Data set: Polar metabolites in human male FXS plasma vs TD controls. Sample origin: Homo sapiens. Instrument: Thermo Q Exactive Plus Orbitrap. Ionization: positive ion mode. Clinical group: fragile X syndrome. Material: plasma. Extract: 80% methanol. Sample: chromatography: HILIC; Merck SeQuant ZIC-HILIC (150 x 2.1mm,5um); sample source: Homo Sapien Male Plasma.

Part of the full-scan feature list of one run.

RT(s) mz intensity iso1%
115 149.096 1.5e5 -
115 135.117 1.5e5 -
115 517.388 1.4e5 -
115 517.279 1.3e5 -
115 728.522 1.3e5 -
115 541.446 1.2e5 -
115 90.290 1.2e5 -
115 536.430 1.1e5 -
115 189.891 1.1e5 -
115 800.614 1.0e5 -
115 84.732 9.5e4 -
115 81.506 9.5e4 -
115 767.542 9.4e4 -
115 718.537 9.4e4 -
115 298.273 8.4e4 -
117 84.620 4.1e5 -
117 706.537 3.7e5 63
117 353.195 3.2e5 -
117 704.522 2.8e5 42
117 421.317 2.6e5 -
117 293.190 2.4e5 -
117 221.153 1.9e5 -
117 584.262 1.8e5 -
117 449.348 1.8e5 -
117 501.393 1.8e5 -
117 484.399 1.4e5 -
117 535.398 1.4e5 -
117 515.263 1.4e5 -
117 147.080 1.3e5 -
117 501.283 1.3e5 -
117 776.578 1.0e5 -
117 330.263 1.0e5 -
117 475.378 9.3e4 -
118 118.065 3.3e5 -
118 463.341 2.4e5 -
118 499.268 2.0e5 -
118 526.410 1.6e5 -
118 774.562 1.6e5 -
118 121.101 1.5e5 -
118 161.132 1.4e5 -
118 518.311 1.3e5 -
118 678.505 1.3e5 -
118 311.305 1.2e5 -
118 87.622 8.2e4 -
120 269.226 2.9e5 -
120 329.232 2.3e5 -
120 311.221 1.5e5 -
120 125.096 1.2e5 -
120 119.049 1.1e5 -
120 139.086 1.1e5 -
120 255.242 1.1e5 -
120 473.363 1.0e5 -
120 267.195 9.4e4 -
120 165.113 7.0e4 -
121 121.065 3.9e5 -
121 267.122 3.9e5 -
121 117.070 3.5e5 -
121 159.065 3.5e5 -
121 176.107 3.3e5 -
121 209.059 2.4e5 -
121 232.136 2.4e5 -
121 263.127 2.2e5 -
121 123.117 1.9e5 -
121 460.269 1.8e5 -
121 249.184 1.8e5 -
121 313.237 1.5e5 -
121 369.169 1.5e5 -
121 111.081 1.5e5 -
121 281.101 1.4e5 -
121 809.650 1.2e5 -
121 209.153 1.2e5 -
122 258.115 4.7e5 -
122 123.080 4.0e5 -
122 316.211 3.9e5 -
122 228.195 3.0e5 -
122 401.159 2.7e5 -
122 312.159 2.6e5 -
122 727.574 2.3e5 -
122 746.603 2.1e5 -
122 283.117 1.9e5 -
122 77.950 1.5e5 -
122 178.086 1.4e5 -
122 113.060 1.3e5 -
122 211.133 1.3e5 -
122 488.152 1.3e5 -
122 75.060 1.1e5 -
122 241.154 1.0e5 -
122 279.159 1.0e5 -
122 78.286 1.0e5 -
122 141.066 9.5e4 -
122 167.106 9.0e4 -
122 190.107 8.2e4 -
124 183.078 4.4e5 -
124 288.253 3.6e5 -
124 315.133 3.4e5 -
124 673.527 3.4e5 44
124 97.065 2.6e5 -
124 518.492 2.4e5 -
124 759.631 2.2e5 -
124 78.174 2.2e5 -
124 137.096 1.6e5 -
124 172.169 1.4e5 -
124 255.159 1.4e5 -
124 139.112 1.1e5 -
124 171.101 1.0e5 -
124 165.091 1.0e5 -
124 99.081 9.5e4 -
125 336.120 3.3e5 -
125 218.121 2.2e5 -
125 279.093 1.9e5 -
125 528.308 1.8e5 -
125 141.091 1.3e5 -
127 785.649 4.3e5 -
127 428.373 2.5e5 -
127 538.386 2.4e5 -
127 369.351 2.4e5 -
127 572.370 2.4e5 -
127 647.511 2.3e5 -
127 552.402 2.1e5 -
127 368.133 2.0e5 -
127 492.477 1.9e5 -
127 218.154 1.7e5 -
127 140.010 1.6e5 -
127 452.148 1.5e5 -
127 131.091 1.4e5 -
127 99.044 1.2e5 -
127 139.050 1.1e5 -
127 127.039 7.8e4 -
128 548.370 4.9e5 45
128 500.276 4.2e5 -
128 731.604 3.6e5 60
128 506.359 3.2e5 -
128 757.618 1.5e5 -
128 799.667 1.4e5 -
128 115.075 1.2e5 -
129 813.681 4.8e5 57
129 550.386 4.1e5 43
129 787.664 2.3e5 -
129 185.092 1.2e5 -
129 452.276 1.2e5 -
131 478.327 4.6e5 -
131 558.296 4.4e5 -
131 560.310 2.9e5 -
131 562.325 2.7e5 -
131 504.308 2.2e5 -
131 130.084 1.4e5 -
131 192.102 1.1e5 -
131 130.587 8.6e4 -
131 142.086 7.9e4 -
132 398.325 2.2e5 -
132 507.363 1.9e5 -
132 476.277 1.2e5 -
132 392.278 1.2e5 -
132 124.334 1.1e5 -
134 520.298 4.2e5 -
134 446.139 2.4e5 -
134 583.254 1.6e5 -
134 212.100 1.3e5 -
134 495.984 1.2e5 -
135 476.306 2.4e5 -
135 372.310 2.2e5 -
135 84.509 2.2e5 -
135 598.316 1.5e5 -
135 272.258 1.4e5 -
135 788.669 1.3e5 -
135 269.100 9.0e4 -
137 540.365 4.1e5 34
137 358.294 3.5e5 -
137 574.317 3.1e5 34
137 244.190 2.1e5 -
137 366.336 2.1e5 -
137 190.089 1.7e5 -
137 448.136 1.5e5 -
137 87.511 1.1e5 -
137 368.145 9.9e4 -
138 432.279 2.8e5 -
138 304.248 1.9e5 -
138 274.273 1.9e5 -
138 333.144 1.4e5 -
138 215.175 1.3e5 -
138 743.577 1.2e5 -
139 432.310 4.6e5 30
139 450.321 3.3e5 -
139 388.254 3.1e5 -
139 366.263 1.9e5 -
139 584.261 1.8e5 -
139 165.031 1.7e5 -
139 172.133 1.6e5 -
139 230.247 1.6e5 -
139 786.657 1.4e5 -
139 156.138 1.3e5 -
141 343.295 3.6e5 28
141 342.336 3.4e5 -
141 417.154 2.1e5 -
141 538.350 1.7e5 -
141 223.119 1.4e5 -
141 317.081 1.4e5 -
141 536.334 1.3e5 -
141 490.289 1.2e5 -
141 117.070 1.0e5 -
